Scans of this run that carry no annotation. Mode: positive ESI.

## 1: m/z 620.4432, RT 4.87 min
540.003 , 34
620.443 , 1000

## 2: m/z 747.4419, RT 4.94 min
389.172 , 36
445.233 , 1000
446.237 , 331
447.241 , 44

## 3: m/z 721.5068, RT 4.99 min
155.098 , 6
283.272 , 6
407.191 , 5
718.454 , 6
719.293 , 6
719.426 , 8
719.469 , 7
721.507 , 1000

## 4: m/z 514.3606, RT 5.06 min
81.026 , 423
99.077 , 194
117.088 , 273
142.933 , 165
157.102 , 833
175.131 , 298
186.124 , 1000
215.143 , 461
233.178 , 182
244.166 , 138
331.208 , 281
389.253 , 476
390.251 , 167
447.295 , 507
505.336 , 280
511.337 , 394
511.839 , 170
512.331 , 237

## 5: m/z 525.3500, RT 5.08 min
85.096 , 52
89.054 , 305
117.089 , 75
127.146 , 85
133.083 , 303
177.111 , 86
195.106 , 45
197.225 , 50
230.149 , 44
268.194 , 44
327.201 , 193
329.235 , 47
468.326 , 49
522.339 , 44
523.244 , 65
523.331 , 126
523.417 , 353
525.351 , 1000

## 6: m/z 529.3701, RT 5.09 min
87.031 , 14
165.086 , 22
232.112 , 14
249.155 , 13
265.174 , 13
303.188 , 18
306.138 , 13
348.930 , 14
510.406 , 23
511.842 , 13
525.851 , 17
526.353 , 36
527.223 , 18
527.343 , 45
527.393 , 16
527.438 , 13
527.823 , 17
529.372 , 1000

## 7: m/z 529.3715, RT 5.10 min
173.119 , 20
215.130 , 21
250.093 , 19
271.264 , 36
327.195 , 32
349.688 , 19
427.303 , 18
509.406 , 54
526.285 , 22
526.357 , 42
526.435 , 41
526.851 , 30
526.964 , 22
527.346 , 49
527.389 , 107
527.508 , 21
527.700 , 25
529.370 , 1000

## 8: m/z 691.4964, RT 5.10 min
177.110 , 38
227.130 , 29
254.147 , 31
337.106 , 52
338.106 , 28
347.254 , 36
379.138 , 30
391.386 , 37
451.269 , 40
526.221 , 30
629.478 , 26
677.477 , 28
682.908 , 26
687.492 , 28
688.465 , 68
689.470 , 114
689.928 , 33
691.495 , 1000

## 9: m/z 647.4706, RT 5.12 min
85.099 , 26
102.061 , 24
147.095 , 22
177.118 , 20
197.783 , 24
217.102 , 39
234.942 , 24
274.175 , 24
326.768 , 28
337.102 , 630
338.109 , 67
339.129 , 20
445.260 , 30
584.871 , 28
635.948 , 22
644.440 , 52
645.429 , 94
647.468 , 1000

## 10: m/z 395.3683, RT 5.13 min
81.065 , 55
95.081 , 52
107.081 , 47
109.099 , 42
131.081 , 45
133.099 , 83
145.098 , 168
147.114 , 104
159.115 , 155
161.128 , 35
173.130 , 34
187.148 , 47
213.162 , 45
241.191 , 60
255.212 , 45
275.269 , 37
289.290 , 40
395.368 , 1000

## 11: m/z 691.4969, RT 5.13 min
77.000 , 13
210.117 , 13
217.080 , 13
254.138 , 23
261.114 , 16
337.104 , 28
338.106 , 18
451.265 , 36
560.425 , 17
687.463 , 18
688.387 , 15
688.488 , 21
688.595 , 14
689.393 , 17
689.447 , 26
689.492 , 30
689.775 , 17
691.495 , 1000

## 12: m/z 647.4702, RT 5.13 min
256.941 , 13
281.242 , 13
317.159 , 14
333.212 , 13
337.107 , 437
338.105 , 77
346.187 , 14
429.281 , 15
459.352 , 13
471.729 , 22
559.589 , 13
581.336 , 14
631.226 , 15
644.402 , 13
644.451 , 23
645.223 , 13
645.442 , 46
647.470 , 1000

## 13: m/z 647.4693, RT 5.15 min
89.053 , 11
135.072 , 11
227.113 , 11
275.204 , 12
281.245 , 11
317.206 , 11
337.103 , 302
338.109 , 76
395.346 , 10
439.350 , 10
481.829 , 10
554.103 , 11
644.407 , 20
644.456 , 19
644.605 , 13
645.393 , 35
645.464 , 46
647.468 , 1000

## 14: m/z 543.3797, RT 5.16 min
81.026 , 234
117.086 , 176
157.100 , 548
175.131 , 163
186.122 , 1000
206.141 , 200
215.142 , 552
233.173 , 163
255.157 , 156
273.187 , 232
331.206 , 240
389.253 , 321
390.255 , 147
447.294 , 441
503.308 , 134
505.334 , 258
541.319 , 196
541.363 , 323

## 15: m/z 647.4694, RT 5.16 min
146.067 , 11
149.130 , 19
166.090 , 16
171.125 , 12
195.095 , 16
239.187 , 11
280.161 , 11
281.248 , 25
291.223 , 10
334.156 , 14
337.103 , 353
338.107 , 59
357.190 , 12
439.362 , 19
644.380 , 14
644.434 , 23
645.436 , 75
647.469 , 1000

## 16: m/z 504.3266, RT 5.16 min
113.059 , 18
149.077 , 17
151.145 , 28
325.277 , 19
341.307 , 83
439.351 , 19
455.180 , 17
457.172 , 57
463.312 , 21
483.381 , 18
483.413 , 28
484.399 , 23
489.391 , 40
501.299 , 25
501.371 , 337
501.830 , 21
502.377 , 165
504.329 , 1000

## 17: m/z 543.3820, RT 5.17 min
81.025 , 327
99.075 , 169
117.087 , 690
157.098 , 539
175.132 , 289
186.121 , 1000
206.138 , 152
215.142 , 688
233.174 , 194
244.165 , 200
273.183 , 210
313.205 , 285
331.207 , 208
389.251 , 471
447.296 , 454
505.332 , 431
506.336 , 158
541.368 , 285

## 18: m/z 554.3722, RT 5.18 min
133.083 , 21
186.127 , 10
237.190 , 12
244.167 , 13
299.194 , 16
327.193 , 16
355.200 , 10
372.268 , 9
389.252 , 11
447.292 , 15
538.441 , 10
550.625 , 11
551.374 , 34
551.630 , 77
552.349 , 15
552.378 , 16
552.631 , 17
554.372 , 1000

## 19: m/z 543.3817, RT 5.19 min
81.026 , 287
99.076 , 155
115.074 , 146
117.086 , 377
157.101 , 320
175.127 , 321
186.122 , 1000
215.144 , 241
233.171 , 315
244.169 , 283
313.197 , 158
331.209 , 207
389.250 , 436
429.278 , 164
447.293 , 392
448.297 , 188
505.338 , 422
541.376 , 413

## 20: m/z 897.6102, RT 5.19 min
117.087 , 7
133.084 , 10
189.077 , 6
253.255 , 6
328.301 , 6
383.010 , 7
393.254 , 6
409.191 , 8
465.335 , 13
465.372 , 6
483.270 , 6
809.649 , 6
858.894 , 6
893.621 , 7
893.672 , 20
894.669 , 16
895.559 , 19
897.611 , 1000

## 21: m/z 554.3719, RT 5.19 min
133.085 , 42
157.092 , 15
267.128 , 16
278.210 , 74
299.195 , 26
327.212 , 23
442.690 , 20
503.074 , 15
537.437 , 21
538.449 , 21
551.288 , 17
551.336 , 26
551.377 , 45
551.636 , 101
552.347 , 20
552.401 , 29
552.644 , 27
554.372 , 1000

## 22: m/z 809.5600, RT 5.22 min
449.321 , 6
496.262 , 6
805.599 , 14
806.535 , 6
806.604 , 10
807.507 , 6
807.612 , 5
809.559 , 1000

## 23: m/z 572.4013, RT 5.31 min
81.026 , 186
117.087 , 483
157.100 , 569
175.129 , 222
186.123 , 1000
206.137 , 134
215.146 , 401
233.175 , 189
244.166 , 316
273.187 , 158
389.250 , 378
390.255 , 186
447.295 , 308
505.331 , 302
506.327 , 129
563.378 , 201
569.405 , 847
570.406 , 449

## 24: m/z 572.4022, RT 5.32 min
81.024 , 154
117.087 , 439
157.100 , 565
175.131 , 233
186.122 , 772
215.142 , 458
233.174 , 182
244.164 , 389
273.185 , 228
313.198 , 209
389.252 , 279
393.354 , 266
447.294 , 409
503.321 , 289
505.336 , 316
563.376 , 170
569.404 , 1000
570.404 , 456

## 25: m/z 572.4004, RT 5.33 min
117.087 , 281
157.104 , 132
175.132 , 139
186.121 , 510
215.143 , 358
244.167 , 216
291.218 , 106
389.250 , 298
393.353 , 95
394.353 , 96
447.289 , 116
448.303 , 104
487.327 , 90
505.339 , 155
563.377 , 119
569.336 , 93
569.401 , 1000
570.411 , 376

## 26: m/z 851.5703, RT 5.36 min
133.081 , 33
177.107 , 28
283.261 , 38
313.207 , 38
322.179 , 29
355.069 , 45
365.130 , 43
372.148 , 38
512.861 , 28
847.350 , 35
847.487 , 39
848.015 , 28
848.521 , 66
848.682 , 33
849.562 , 100
849.621 , 67
850.013 , 40
851.573 , 1000

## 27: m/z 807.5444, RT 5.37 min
131.061 , 28
267.116 , 35
283.167 , 28
283.261 , 38
337.102 , 50
355.069 , 76
491.329 , 47
509.820 , 31
802.845 , 29
803.513 , 65
803.549 , 48
804.506 , 108
804.580 , 59
805.012 , 75
805.457 , 28
805.545 , 66
805.655 , 31
807.543 , 1000

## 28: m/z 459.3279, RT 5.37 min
149.062 , 109
159.006 , 103
199.022 , 106
215.125 , 181
221.195 , 115
223.137 , 100
227.178 , 103
251.163 , 131
259.174 , 103
385.289 , 701
427.301 , 962
428.303 , 215
441.329 , 153
443.351 , 100
448.845 , 112
456.356 , 153
457.354 , 885
459.329 , 1000

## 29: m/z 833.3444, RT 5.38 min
283.258 , 50
356.088 , 29
363.209 , 28
413.345 , 32
523.310 , 32
623.099 , 29
738.051 , 28
805.155 , 29
829.015 , 50
829.260 , 99
829.472 , 52
829.534 , 135
829.771 , 54
830.559 , 59
831.471 , 28
831.540 , 54
831.615 , 36
833.345 , 1000

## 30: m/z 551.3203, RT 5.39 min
161.114 , 7
165.081 , 9
185.082 , 8
203.139 , 7
219.219 , 8
291.121 , 9
449.251 , 39
450.252 , 18
451.259 , 8
451.287 , 8
477.247 , 43
478.246 , 11
495.256 , 19
548.360 , 8
548.846 , 9
549.305 , 48
549.369 , 41
551.319 , 1000

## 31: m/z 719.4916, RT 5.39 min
87.041 , 27
250.179 , 16
337.105 , 25
365.126 , 21
410.150 , 16
416.737 , 16
424.254 , 16
525.370 , 25
541.097 , 17
704.760 , 25
705.533 , 17
709.809 , 18
715.463 , 21
716.456 , 45
716.505 , 23
717.377 , 16
717.507 , 102
719.493 , 1000

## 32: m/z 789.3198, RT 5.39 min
283.266 , 40
331.226 , 41
337.103 , 54
338.109 , 65
347.939 , 47
365.134 , 65
441.996 , 43
451.319 , 45
475.340 , 43
551.312 , 61
785.450 , 58
785.537 , 80
785.590 , 48
786.378 , 58
786.505 , 50
787.294 , 39
787.504 , 54
789.317 , 1000

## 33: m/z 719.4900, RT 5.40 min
284.270 , 25
311.291 , 28
337.114 , 27
355.070 , 22
416.204 , 23
426.307 , 22
463.248 , 23
582.901 , 28
692.803 , 25
715.515 , 36
716.460 , 231
716.959 , 127
717.231 , 25
717.456 , 231
717.515 , 83
717.582 , 28
717.963 , 65
719.492 , 1000

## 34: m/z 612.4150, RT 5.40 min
215.142 , 30
250.804 , 18
283.265 , 25
310.190 , 18
365.141 , 17
411.372 , 36
412.361 , 20
429.375 , 18
447.286 , 22
475.346 , 18
594.447 , 16
595.421 , 18
609.314 , 19
609.407 , 34
609.453 , 41
610.401 , 42
610.486 , 17
612.413 , 1000

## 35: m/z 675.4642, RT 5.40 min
137.100 , 15
151.095 , 26
187.062 , 14
204.146 , 18
283.254 , 15
285.012 , 13
337.105 , 138
365.092 , 17
365.136 , 291
366.138 , 31
369.325 , 13
403.734 , 13
409.351 , 15
489.318 , 15
670.126 , 14
672.470 , 50
673.474 , 75
675.465 , 1000

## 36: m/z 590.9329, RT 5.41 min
87.038 , 235
108.084 , 534
117.087 , 1000
137.104 , 704
157.119 , 180
158.118 , 184
166.128 , 690
175.132 , 646
195.142 , 194
233.176 , 656
262.194 , 289
291.216 , 218
367.267 , 299
411.366 , 282
425.309 , 211
429.373 , 177
587.421 , 571
589.384 , 224

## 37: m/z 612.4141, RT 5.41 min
189.158 , 11
215.144 , 25
244.168 , 32
245.166 , 11
273.195 , 17
279.225 , 10
283.261 , 68
284.266 , 18
291.200 , 10
302.208 , 13
337.104 , 15
543.382 , 10
609.344 , 30
609.432 , 28
609.849 , 12
610.403 , 12
610.430 , 14
612.414 , 1000

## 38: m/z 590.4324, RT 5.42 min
87.038 , 200
88.045 , 171
99.075 , 142
108.082 , 705
115.071 , 331
117.088 , 716
137.105 , 491
157.121 , 146
166.126 , 423
175.132 , 1000
195.146 , 272
204.152 , 565
233.175 , 615
262.191 , 171
367.273 , 263
411.361 , 162
587.414 , 831
588.416 , 300

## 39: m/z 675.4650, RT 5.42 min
163.072 , 34
177.114 , 48
203.103 , 37
225.265 , 37
282.177 , 34
283.259 , 32
337.110 , 295
338.106 , 71
355.067 , 33
365.135 , 558
366.141 , 62
594.720 , 36
672.429 , 182
672.937 , 209
673.437 , 189
673.477 , 185
673.937 , 88
675.463 , 1000

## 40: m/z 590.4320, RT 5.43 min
87.038 , 116
101.091 , 45
108.082 , 401
117.087 , 262
137.104 , 318
157.122 , 53
166.126 , 208
175.132 , 375
195.144 , 100
204.152 , 164
233.172 , 274
262.196 , 46
291.214 , 75
367.271 , 48
425.315 , 68
483.352 , 37
587.412 , 1000
588.418 , 438

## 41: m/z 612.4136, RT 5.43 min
133.082 , 35
157.103 , 22
203.049 , 15
211.089 , 17
215.144 , 30
223.068 , 26
273.195 , 17
283.263 , 88
284.269 , 28
419.354 , 16
537.305 , 24
609.420 , 37
609.436 , 42
609.916 , 16
610.393 , 22
610.425 , 35
610.469 , 17
612.413 , 1000

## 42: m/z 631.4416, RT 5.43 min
87.062 , 29
117.085 , 35
133.082 , 53
137.102 , 47
199.121 , 26
260.188 , 32
299.063 , 42
309.274 , 46
319.224 , 56
321.227 , 31
359.028 , 32
375.196 , 27
548.162 , 28
586.315 , 33
628.408 , 120
628.452 , 84
629.438 , 183
631.439 , 1000

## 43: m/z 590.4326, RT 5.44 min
99.077 , 112
101.092 , 136
108.083 , 454
115.070 , 163
117.086 , 182
137.103 , 394
159.136 , 78
166.126 , 239
175.131 , 363
195.146 , 78
204.152 , 208
233.173 , 381
262.197 , 96
291.216 , 159
367.273 , 64
425.312 , 68
587.414 , 1000
588.418 , 504

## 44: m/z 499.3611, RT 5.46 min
117.100 , 10
127.146 , 24
187.096 , 13
225.931 , 13
249.158 , 14
249.211 , 12
259.169 , 13
337.199 , 14
433.354 , 11
456.337 , 11
469.313 , 13
479.380 , 11
481.333 , 14
486.300 , 12
496.334 , 22
497.321 , 35
497.365 , 58
499.361 , 1000

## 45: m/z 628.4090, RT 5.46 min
116.073 , 49
117.086 , 70
133.082 , 38
163.063 , 30
201.166 , 33
237.136 , 46
312.149 , 30
377.260 , 30
415.250 , 43
545.400 , 172
546.418 , 61
547.406 , 34
625.035 , 39
625.387 , 68
625.442 , 64
625.932 , 36
626.462 , 42
628.410 , 1000

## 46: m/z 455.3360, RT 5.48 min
81.027 , 30
123.113 , 26
159.118 , 30
191.137 , 29
203.183 , 52
223.111 , 30
255.209 , 30
315.230 , 31
369.270 , 24
393.277 , 25
401.876 , 27
413.343 , 32
423.324 , 26
437.345 , 181
438.346 , 61
452.318 , 34
453.338 , 89
455.341 , 1000

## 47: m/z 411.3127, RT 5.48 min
107.082 , 46
112.073 , 28
119.082 , 39
139.074 , 31
177.127 , 49
179.139 , 45
253.194 , 30
274.199 , 29
287.198 , 31
315.231 , 35
383.364 , 30
391.174 , 44
393.316 , 32
393.353 , 118
394.360 , 48
409.286 , 34
409.342 , 34
411.309 , 1000

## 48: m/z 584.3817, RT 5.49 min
152.049 , 23
177.112 , 27
210.115 , 31
232.154 , 21
287.691 , 21
319.231 , 22
337.104 , 24
461.254 , 21
554.843 , 23
558.023 , 33
566.489 , 25
570.123 , 24
581.340 , 25
581.396 , 25
581.878 , 40
582.361 , 37
582.405 , 60
584.386 , 1000

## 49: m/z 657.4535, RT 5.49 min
177.115 , 28
217.100 , 31
242.214 , 28
254.149 , 31
283.242 , 45
305.198 , 50
309.164 , 27
339.116 , 30
451.371 , 30
458.018 , 31
503.311 , 31
654.408 , 50
654.528 , 31
655.397 , 37
655.433 , 66
655.477 , 55
655.529 , 35
657.454 , 1000

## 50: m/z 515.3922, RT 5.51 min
89.058 , 28
169.103 , 22
203.138 , 26
255.149 , 19
280.240 , 19
291.308 , 26
395.240 , 23
469.356 , 21
475.310 , 22
477.331 , 33
495.291 , 28
495.343 , 19
512.318 , 22
512.367 , 174
513.234 , 20
513.290 , 21
513.361 , 168
515.392 , 1000

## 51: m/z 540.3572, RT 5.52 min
88.078 , 46
133.081 , 84
154.153 , 51
168.097 , 36
313.267 , 53
362.204 , 46
495.375 , 38
496.349 , 42
497.277 , 286
498.291 , 113
499.283 , 55
536.551 , 49
537.384 , 101
537.599 , 37
537.876 , 50
538.372 , 101
538.474 , 37
540.359 , 1000

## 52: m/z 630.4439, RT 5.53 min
101.094 , 158
117.087 , 556
157.100 , 369
175.131 , 470
186.122 , 863
206.138 , 269
215.145 , 1000
233.172 , 242
244.165 , 410
273.185 , 396
389.248 , 237
447.294 , 357
448.301 , 199
505.343 , 201
563.371 , 353
564.376 , 381
627.381 , 168
627.430 , 175

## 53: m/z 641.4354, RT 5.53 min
87.039 , 16
99.074 , 14
244.169 , 16
277.103 , 13
331.229 , 17
337.105 , 35
338.110 , 14
389.254 , 17
390.243 , 14
447.284 , 24
517.393 , 14
630.957 , 13
638.619 , 16
638.921 , 15
639.390 , 29
639.466 , 53
639.520 , 44
641.435 , 1000

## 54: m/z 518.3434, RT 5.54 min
89.055 , 89
141.072 , 51
151.094 , 49
162.086 , 55
166.091 , 112
309.284 , 49
321.248 , 70
344.755 , 61
392.323 , 53
428.804 , 66
445.329 , 51
475.318 , 68
481.316 , 76
485.343 , 55
515.380 , 173
516.343 , 159
516.383 , 139
518.344 , 1000

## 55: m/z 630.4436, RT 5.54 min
81.026 , 255
117.086 , 677
157.100 , 546
175.132 , 318
186.122 , 1000
215.141 , 760
233.175 , 311
244.167 , 801
273.183 , 264
291.213 , 186
302.207 , 217
331.211 , 234
389.251 , 487
390.253 , 235
447.291 , 518
505.335 , 501
506.335 , 198
563.375 , 285

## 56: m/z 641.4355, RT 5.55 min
175.133 , 14
177.111 , 10
205.082 , 11
215.141 , 27
244.170 , 21
283.262 , 11
302.204 , 18
337.103 , 18
447.298 , 13
591.896 , 11
638.422 , 17
638.487 , 11
638.600 , 24
638.939 , 10
639.385 , 18
639.457 , 18
639.510 , 20
641.435 , 1000

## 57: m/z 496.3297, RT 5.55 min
154.094 , 41
177.109 , 47
203.144 , 44
210.115 , 50
223.119 , 44
277.217 , 41
278.230 , 45
296.299 , 50
302.702 , 61
336.279 , 55
365.182 , 44
376.236 , 47
460.420 , 42
485.323 , 45
493.332 , 120
494.342 , 101
494.366 , 103
496.330 , 1000

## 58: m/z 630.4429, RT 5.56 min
81.026 , 221
99.075 , 251
101.093 , 162
117.088 , 567
157.100 , 391
175.132 , 407
186.123 , 1000
215.146 , 712
233.176 , 143
244.165 , 466
273.189 , 460
302.207 , 177
331.215 , 116
389.248 , 276
447.294 , 303
505.331 , 229
621.418 , 150
627.448 , 197

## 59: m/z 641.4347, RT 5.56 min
99.069 , 10
117.085 , 18
166.127 , 11
215.146 , 23
302.217 , 15
325.139 , 12
325.195 , 11
337.106 , 25
387.232 , 11
394.196 , 11
447.289 , 13
458.294 , 10
620.472 , 10
638.954 , 20
639.314 , 12
639.419 , 11
639.455 , 31
641.437 , 1000

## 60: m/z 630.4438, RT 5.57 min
81.028 , 164
99.075 , 230
101.091 , 193
117.087 , 316
157.121 , 161
175.133 , 193
186.124 , 1000
206.136 , 295
215.142 , 462
233.177 , 232
244.166 , 564
255.155 , 182
273.186 , 238
302.210 , 319
389.250 , 478
447.288 , 355
505.334 , 320
563.378 , 247

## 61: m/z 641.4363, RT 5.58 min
149.062 , 22
215.146 , 29
244.166 , 24
265.160 , 26
273.197 , 22
299.186 , 24
305.156 , 31
311.287 , 19
325.198 , 73
392.311 , 20
570.355 , 18
637.878 , 17
638.550 , 18
639.344 , 20
639.418 , 36
639.449 , 33
639.512 , 26
641.437 , 1000

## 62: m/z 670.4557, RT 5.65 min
112.082 , 21
117.088 , 31
233.175 , 21
283.261 , 25
331.199 , 23
366.140 , 29
389.250 , 27
391.326 , 33
447.291 , 36
481.448 , 23
667.120 , 39
667.389 , 37
667.458 , 113
667.781 , 65
668.125 , 79
668.392 , 26
668.459 , 47
670.453 , 1000

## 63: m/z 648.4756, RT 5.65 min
87.039 , 56
99.073 , 41
101.091 , 34
108.081 , 119
115.070 , 29
117.088 , 122
157.118 , 41
166.124 , 68
175.132 , 157
204.156 , 67
233.175 , 82
292.217 , 26
337.104 , 1000
338.109 , 156
367.273 , 33
425.327 , 25
645.436 , 44
646.455 , 27

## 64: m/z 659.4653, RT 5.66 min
101.091 , 208
117.087 , 966
157.098 , 283
157.124 , 249
175.131 , 245
186.122 , 1000
215.144 , 751
233.177 , 281
244.167 , 474
273.184 , 421
313.207 , 194
389.244 , 289
447.292 , 387
505.338 , 508
563.375 , 270
621.422 , 300
657.445 , 264
657.490 , 566

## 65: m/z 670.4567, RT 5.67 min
198.122 , 19
244.160 , 26
325.201 , 25
389.262 , 29
395.772 , 18
534.349 , 18
614.823 , 21
664.608 , 19
667.388 , 18
667.462 , 66
667.523 , 33
667.786 , 83
668.002 , 34
668.128 , 38
668.460 , 44
668.511 , 34
668.930 , 21
670.455 , 1000

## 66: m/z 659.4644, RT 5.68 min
81.025 , 298
117.089 , 278
157.101 , 256
175.131 , 272
186.122 , 1000
215.144 , 579
244.163 , 442
255.158 , 156
273.185 , 466
302.212 , 178
331.219 , 148
389.247 , 360
447.294 , 310
448.296 , 181
505.335 , 319
563.374 , 339
621.424 , 297
657.492 , 349

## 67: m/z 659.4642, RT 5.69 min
115.071 , 239
117.087 , 219
175.130 , 315
186.123 , 1000
215.145 , 492
233.174 , 189
244.164 , 217
273.180 , 251
302.211 , 369
302.710 , 215
389.251 , 297
390.259 , 169
447.290 , 323
448.294 , 161
505.337 , 446
563.386 , 259
657.397 , 159
657.486 , 313

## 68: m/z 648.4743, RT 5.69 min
75.037 , 29
99.074 , 40
108.082 , 55
117.087 , 134
137.103 , 141
157.119 , 28
166.127 , 57
175.130 , 161
195.146 , 54
204.149 , 43
233.173 , 182
262.195 , 56
291.218 , 30
337.105 , 1000
338.108 , 211
425.312 , 39
483.353 , 48
645.473 , 62

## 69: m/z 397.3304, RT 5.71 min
86.090 , 11
114.090 , 11
134.101 , 10
145.100 , 17
157.101 , 12
159.112 , 12
177.162 , 12
191.181 , 10
195.005 , 8
255.204 , 12
263.113 , 10
269.037 , 9
315.305 , 9
325.120 , 10
337.107 , 21
381.353 , 9
395.368 , 35
397.329 , 1000

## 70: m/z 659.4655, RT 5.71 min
81.025 , 354
117.088 , 631
157.101 , 348
157.119 , 203
175.130 , 311
185.112 , 277
186.125 , 1000
215.145 , 382
233.174 , 360
272.175 , 280
273.192 , 323
302.202 , 289
389.249 , 385
438.292 , 261
438.789 , 286
447.289 , 305
657.487 , 809
659.467 , 941

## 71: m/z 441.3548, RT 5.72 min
123.120 , 15
139.146 , 14
158.146 , 16
199.132 , 17
247.172 , 27
254.907 , 14
335.177 , 17
377.326 , 18
407.338 , 16
421.381 , 14
423.319 , 30
424.323 , 17
427.355 , 43
438.346 , 48
439.234 , 24
439.349 , 110
439.393 , 19
441.356 , 1000

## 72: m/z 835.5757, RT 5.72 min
227.211 , 38
283.266 , 100
284.260 , 63
327.216 , 29
365.131 , 33
397.328 , 95
423.303 , 52
433.325 , 39
459.349 , 34
622.439 , 34
727.998 , 32
735.494 , 104
831.523 , 45
831.600 , 41
832.510 , 62
832.573 , 84
833.585 , 213
835.576 , 1000

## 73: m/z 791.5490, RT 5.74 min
141.097 , 41
337.107 , 64
459.321 , 81
477.329 , 34
479.357 , 70
649.445 , 78
650.463 , 45
691.459 , 291
692.464 , 147
693.464 , 49
733.409 , 35
733.893 , 36
787.525 , 43
788.466 , 34
788.511 , 43
788.565 , 65
789.558 , 126
791.549 , 1000

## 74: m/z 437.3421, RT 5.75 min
111.114 , 21
121.095 , 28
135.115 , 50
201.156 , 23
203.174 , 28
205.200 , 26
231.145 , 26
253.014 , 23
258.962 , 23
285.223 , 35
290.221 , 24
295.203 , 30
297.255 , 24
376.994 , 25
397.138 , 33
419.366 , 29
421.363 , 35
437.345 , 1000

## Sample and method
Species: Homo sapiens
MS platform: maXis
Run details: clinical group: healthy; material: skin
Dataset: DrugMetabolism
